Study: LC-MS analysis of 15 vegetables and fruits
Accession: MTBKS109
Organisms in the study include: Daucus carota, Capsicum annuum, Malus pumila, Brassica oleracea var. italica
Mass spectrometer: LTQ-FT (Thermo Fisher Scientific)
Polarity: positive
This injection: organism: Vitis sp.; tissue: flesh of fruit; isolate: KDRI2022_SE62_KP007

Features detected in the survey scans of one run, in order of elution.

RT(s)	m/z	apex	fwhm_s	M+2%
2441	1010.235	1.0e4	31	-
2446	361.164	1.4e4	18	-
2446	367.080	3.9e3	36	-
2450	287.223	5.6e3	22	-
2459	1010.744	8.8e3	18	-
2459	392.286	7.1e3	163	-
2468	227.983	7.5e3	18	-
2473	967.421	1.5e4	28	-
2473	562.952	1.4e4	47	-
2473	562.073	9.6e3	105	-
2477	615.792	2.1e4	27	-
2477	610.568	1.5e4	40	-
2477	392.091	1.5e4	18	-
2479	387.106	2.0e4	18	-
2479	263.149	1.8e4	32	-
2479	959.677	1.7e4	56	-
2479	188.070	1.6e4	14	-
2479	601.107	1.4e4	31	-
2479	839.165	1.1e4	62	-
2484	483.196	1.8e4	23	-
2484	676.599	1.2e4	36	-
2491	389.180	1.6e4	26	-
2495	369.190	2.1e4	19	-
2495	505.134	1.7e4	15	-
2506	385.091	2.1e4	434	-
2506	282.096	1.0e4	21	-
2511	465.138	2.2e4	20	-
2511	463.123	1.8e4	26	-
2511	414.045	1.6e4	187	-
2511	867.197	5.7e3	37	-
2516	436.341	8.0e3	115	-
2516	326.116	6.8e3	73	-
2520	289.164	2.1e4	15	-
2525	292.060	7.8e3	83	-
2525	1120.605	6.9e3	34	-
2525	271.188	5.0e3	37	-
2530	846.077	6.8e3	36	-
2530	251.034	5.0e3	23	-
2535	145.049	3.9e3	44	-
2538	867.212	1.3e4	57	-
2538	205.089	3.9e3	37	-
2543	463.128	3.1e3	28	-
2543	199.187	2.4e3	33	-
2548	967.417	8.9e3	43	-
2548	959.684	8.9e3	80	-
2548	389.178	3.8e3	39	-
2553	429.172	1.2e4	21	-
2553	613.693	9.7e3	26	-
2553	424.216	9.1e3	21	-
2558	846.063	6.9e3	38	-
2570	392.286	8.6e3	135	-
2570	1127.634	5.5e3	26	-
2573	287.222	3.6e3	42	-
2585	473.200	9.6e3	18	-
2590	318.190	3.9e3	46	-
2590	307.102	3.1e3	37	-
2595	671.965	1.3e4	95	-
2595	1019.227	1.3e4	47	-
2595	297.040	5.9e3	110	-
2595	196.017	4.3e3	54	-
2605	579.148	2.0e4	28	-
2610	846.083	7.3e3	47	-
2614	220.557	3.9e3	50	-
2618	290.075	4.6e3	112	-
2618	186.076	3.1e3	36	-
2622	843.327	1.9e4	21	-
2622	843.098	1.5e4	54	-
2622	967.433	1.1e4	24	-
2622	145.049	5.5e3	57	-
2631	966.123	5.1e3	45	-
2636	413.266	3.6e3	33	-
2642	751.773	7.0e3	25	-
2647	495.111	8.7e3	32	-
2647	845.074	5.9e3	42	-
2647	252.217	4.4e3	127	-
2652	199.988	1.0e4	172	-
2652	279.159	4.6e3	168	-
2658	482.258	1.9e4	37	-
2658	503.188	1.2e4	22	-
2673	614.740	2.1e4	111	-
2673	839.162	7.8e3	60	-
2673	751.764	7.1e3	33	-
2673	287.221	4.0e3	72	-
2679	562.954	7.0e3	244	-
2682	747.089	1.6e4	213	-
2682	749.419	6.5e3	39	-
2682	224.185	4.4e3	31	-
2685	964.825	1.3e4	292	-
2689	306.191	5.4e3	122	-
2694	239.211	3.9e3	70	-
2715	444.223	1.6e4	18	-
2723	957.398	1.9e4	18	-
2723	331.154	1.4e4	14	-
2723	741.182	7.3e3	47	-
2728	751.768	8.3e3	61	-
2732	959.674	9.5e3	121	-
2752	545.198	2.0e4	29	-
2752	540.243	1.9e4	23	-
2752	345.169	1.7e4	23	-
2752	435.128	1.7e4	18	-
2752	967.423	9.1e3	68	-
2756	611.605	6.2e3	66	-
2756	271.187	5.7e3	43	-
2762	617.201	1.2e4	19	-
2762	847.068	7.0e3	74	-
2762	250.209	5.3e3	126	-
2775	434.274	1.2e4	20	-
2775	321.014	6.3e3	113	-
2779	290.075	5.2e3	101	-
2783	614.739	2.1e4	92	-
2783	748.643	1.5e4	111	-
2783	962.244	1.4e4	350	-
2783	613.691	1.1e4	263	-
2783	839.163	7.5e3	45	-
2783	562.073	7.2e3	133	-
2787	751.777	6.4e3	34	-
2787	252.216	3.8e3	22	-
2792	597.231	9.7e3	55	-
2796	326.116	5.8e3	38	-
2796	220.557	4.9e3	45	-
2801	224.185	4.7e3	71	-
2801	316.035	4.3e3	110	-
2807	749.427	5.4e3	61	-
2819	391.138	2.2e4	15	-
2835	251.185	8.7e3	38	-
2835	196.016	5.7e3	80	-
2844	846.079	8.1e3	91	-
2850	227.982	8.6e3	201	-
2855	306.191	2.1e4	21	-
2855	614.740	2.0e4	106	-
2855	436.346	5.5e3	53	-
2861	562.069	6.8e3	88	-
2866	297.038	4.7e3	97	-
2870	392.286	8.2e3	274	-
2875	749.424	6.3e3	33	-
2883	145.049	3.1e3	19	-
2885	967.438	8.9e3	48	-
2885	479.118	8.8e3	19	-
2889	242.128	1.3e4	18	-
2894	725.185	2.2e4	24	-
2894	839.162	7.1e3	118	-
2898	1124.114	7.6e3	55	-
2907	985.389	1.6e4	19	-
2907	751.768	5.9e3	14	-
2914	196.016	4.2e3	50	-
2917	959.674	8.9e3	76	-
2920	543.183	1.5e4	19	-
2920	562.954	7.0e3	89	-
2920	359.147	6.1e3	26	-
2920	253.086	4.2e3	141	-
2925	964.827	1.4e4	74	-
2925	538.229	1.0e4	22	-
2925	481.097	9.4e3	17	-
2929	206.081	5.0e3	15	-
2933	755.195	1.8e4	28	-
2937	455.225	2.1e4	12	-
2937	220.557	6.3e3	82	-
2945	562.950	6.0e3	63	-
2945	460.695	5.8e3	47	-
2957	617.200	6.0e3	17	-
2957	329.157	3.0e3	21	-
2961	224.011	4.8e3	53	-
2966	250.209	5.8e3	82	-
2966	294.259	3.4e3	43	-
2970	846.072	8.1e3	46	-
2970	455.148	8.0e3	44	-
2970	751.771	7.4e3	77	-
2974	749.422	5.5e3	29	-
2986	199.029	1.3e4	1073	-
2990	847.064	7.8e3	127	-
2990	839.161	7.4e3	93	-
2995	843.096	1.8e4	320	-
2995	959.680	9.0e3	57	-
2995	847.075	7.6e3	39	-
3005	316.034	4.2e3	70	-
3015	431.166	2.2e4	22	-
3019	674.485	9.7e3	134	-
3019	290.075	4.0e3	48	-
3028	614.740	2.1e4	126	-
3032	198.185	2.1e4	2184	-
3038	279.159	5.2e3	59	-
3047	748.643	1.3e4	187	-
3056	967.426	1.1e4	74	-
3056	413.268	4.2e3	47	-
3064	745.537	5.5e3	52	-
3069	562.073	7.4e3	56	-
3074	964.826	1.4e4	42	-
3082	750.205	1.9e4	380	-
3089	220.557	5.6e3	102	-
3093	258.056	1.4e4	26	-
3093	279.156	4.9e3	30	-
3098	839.168	8.3e3	66	-
3098	751.771	7.6e3	123	-
3111	1124.120	9.2e3	31	-
3115	847.058	6.3e3	47	-
3115	747.860	4.2e3	35	-
3120	457.163	1.5e4	25	-
3132	371.226	5.2e3	37	-
3136	266.232	1.1e4	639	-
3136	845.079	4.5e3	37	-
3136	279.158	4.1e3	43	-
3141	224.011	9.8e3	405	-
3141	1120.603	7.7e3	45	-
3141	846.079	6.7e3	24	-
3141	745.539	5.2e3	24	-
3144	224.185	4.8e3	267	-
3144	289.091	3.5e3	37	-
3148	854.434	2.2e4	9	-
3148	613.687	8.8e3	25	-
3148	847.071	6.9e3	53	-
3151	748.644	1.5e4	57	-
3151	250.209	4.7e3	24	-
3156	404.181	1.5e4	17	-
3156	477.282	1.1e4	13	-
3156	341.251	4.3e3	96	-
3160	394.885	9.2e3	38	-
3169	747.088	1.7e4	130	-
3169	962.243	1.4e4	258	-
3169	290.074	3.5e3	31	-
3173	843.097	1.7e4	200	-
3173	614.265	1.6e4	24	-
3179	239.211	6.1e3	216	-
3179	179.538	4.8e3	76	-
3183	454.140	1.2e4	24	-
3188	562.954	7.6e3	45	-
3193	229.141	8.7e3	34	-
3193	846.070	8.5e3	61	-
3193	252.217	7.1e3	23	-
3193	355.231	4.6e3	41	-
3198	671.963	1.6e4	243	-
3198	562.073	7.5e3	201	-
3203	612.645	1.8e4	255	-
3210	413.265	4.1e3	33	-
3210	321.013	4.0e3	65	-
3214	250.209	5.1e3	144	-
3218	371.223	3.6e3	33	-
3230	359.259	3.0e3	33	-
3243	381.242	7.3e3	36	-
3250	748.641	1.5e4	63	-
3250	964.828	1.3e4	100	-
3253	610.567	1.3e4	968	-
3263	253.085	5.5e3	101	-
3266	359.262	4.7e3	41	-
3281	355.232	3.2e3	26	-
3290	967.414	1.1e4	47	-
3290	751.773	8.7e3	54	-
3290	1120.610	8.0e3	12	-
3292	748.642	1.4e4	47	-
3295	847.062	8.4e3	51	-
3295	906.274	3.7e3	15	-
3303	615.792	9.9e3	117	-
3306	411.217	4.1e3	19	-
3310	959.681	1.0e4	62	-
3314	614.739	2.2e4	99	-
3318	673.219	2.2e4	17	-
3318	966.112	5.3e3	36	-
3322	562.949	6.7e3	60	-
3334	747.088	1.6e4	49	-
3342	750.204	1.9e4	206	-
3342	614.260	1.5e4	26	-
3342	967.416	1.1e4	73	-
3346	674.482	1.2e4	631	-
3356	411.219	3.6e3	21	-
3367	846.068	8.4e3	25	-
3367	397.225	3.8e3	33	-
3371	821.320	2.0e4	18	-
3378	395.221	5.0e3	17	-
3378	371.224	4.8e3	142	-
3381	381.241	6.4e3	87	-
3381	414.043	5.4e3	33	-
3384	959.679	9.6e3	29	-
3384	749.425	5.4e3	17	-
3384	250.209	3.8e3	17	-
3388	907.270	2.2e4	25	-
3388	397.236	6.0e3	155	-
3392	357.245	6.4e3	129	-
3396	196.016	9.4e3	405	-
3396	751.771	7.3e3	110	-
3396	385.182	4.2e3	23	-
3399	1124.118	7.3e3	33	-
3403	613.692	1.1e4	126	-
3403	414.048	4.9e3	33	-
3407	671.963	1.6e4	168	-
3411	273.168	3.9e3	36	-
3417	239.211	4.8e3	97	-
3421	843.094	1.4e4	26	-
3421	967.428	1.0e4	71	-
3425	633.290	1.8e4	15	-
3425	692.387	1.7e4	18	-
3425	964.825	1.4e4	123	-
3425	846.067	7.8e3	43	-
3442	414.044	6.7e3	131	-
3449	411.217	4.5e3	19	-
3449	224.186	4.3e3	62	-
3458	962.244	1.2e4	18	-
3462	562.956	9.5e3	29	-
3467	614.740	2.0e4	73	-
3471	847.065	9.5e3	61	-
3471	839.166	8.1e3	212	-
3471	292.060	4.8e3	110	-
3475	964.818	1.2e4	32	-
3483	748.642	1.1e4	34	-
3483	517.722	5.7e3	38	-
3490	385.183	3.7e3	35	-
3499	674.478	9.9e3	36	-
3499	562.071	6.8e3	17	-
3507	1124.113	8.2e3	131	-
3507	392.285	7.4e3	143	-
3507	250.209	4.6e3	39	-
3511	383.205	4.0e3	59	-
3515	199.188	3.7e3	30	-
3518	613.690	9.1e3	53	-
3518	279.159	4.3e3	111	-
3525	959.682	8.4e3	60	-
3533	639.337	7.6e3	25	-
3538	681.210	2.0e4	21	-
3546	747.089	1.7e4	186	-
3546	397.184	4.2e3	31	-
3546	179.538	3.0e3	28	-
3549	562.953	7.4e3	107	-
3552	345.282	6.5e3	58	-
3556	843.096	1.6e4	41	-
3556	962.244	1.2e4	67	-
3556	385.182	4.1e3	36	-
3560	613.692	9.5e3	27	-
3578	846.065	7.3e3	71	-
3578	344.267	3.4e3	30	-
3582	612.646	1.7e4	217	-
3582	847.063	8.6e3	58	-
3582	371.223	5.0e3	104	-
3586	395.221	6.7e3	87	-
3595	614.264	1.5e4	53	-
3595	839.163	7.0e3	24	-
3599	376.286	4.8e3	90	-
3603	224.185	4.2e3	65	-
3606	397.235	7.9e3	174	-
3610	846.059	7.5e3	46	-
3617	847.080	7.9e3	34	-
3617	224.011	6.5e3	28	-
3617	411.198	3.9e3	31	-
3626	455.148	1.9e4	24	-
3626	750.204	1.8e4	209	-
3626	227.982	4.5e3	142	-
3641	751.764	7.7e3	37	-
3659	344.268	4.8e3	32	-
3663	681.213	8.9e3	21	-
3663	250.209	5.7e3	189	-
3666	747.087	1.7e4	28	-
3670	751.772	7.4e3	174	-
3673	964.824	1.6e4	132	-
3673	224.011	6.3e3	87	-
3677	847.062	6.1e3	70	-
3677	749.422	4.4e3	43	-
3681	397.182	4.0e3	22	-
3684	750.204	1.9e4	61	-
3684	382.247	3.1e3	19	-
3689	239.212	6.6e3	160	-
3689	562.955	6.2e3	61	-
3692	390.265	5.9e3	39	-
3695	962.249	1.3e4	54	-
3699	661.285	1.6e4	14	-
3699	613.691	1.0e4	164	-
3703	381.190	4.6e3	39	-
3709	614.740	2.2e4	221	-
3709	383.202	5.1e3	95	-
3713	843.096	1.6e4	122	-
3713	846.073	8.1e3	15	-
3717	748.642	1.4e4	74	-
3717	369.206	4.5e3	28	-
3720	674.488	1.1e4	30	-
3720	414.045	3.9e3	50	-
3727	216.123	7.3e3	70	-
3731	959.667	8.6e3	38	-
3734	397.237	9.5e3	75	-
3747	266.173	1.1e4	29	-
3747	373.241	5.2e3	142	-
3751	226.180	1.3e4	20	-
3759	964.828	1.3e4	26	-
3762	967.421	1.1e4	91	-
3762	562.949	8.3e3	50	-
3767	751.774	7.6e3	78	-
3770	253.086	6.0e3	31	-
3770	397.176	4.6e3	33	-
3776	747.089	1.7e4	124	-
3780	390.267	5.2e3	84	-
3787	747.861	4.9e3	28	-
3791	847.060	7.7e3	86	-
3795	839.152	8.0e3	32	-
3795	224.185	4.3e3	42	-
3802	411.198	5.3e3	45	-
3805	846.069	7.8e3	50	-
3805	371.222	4.3e3	39	-
3808	344.268	4.7e3	76	-
3812	382.244	6.8e3	29	-
3812	392.227	5.6e3	64	-
3812	343.211	3.1e3	39	-
3816	674.481	1.1e4	127	-
3816	385.091	5.3e3	149	-
3820	959.684	9.0e3	43	-
3829	397.182	4.8e3	39	-
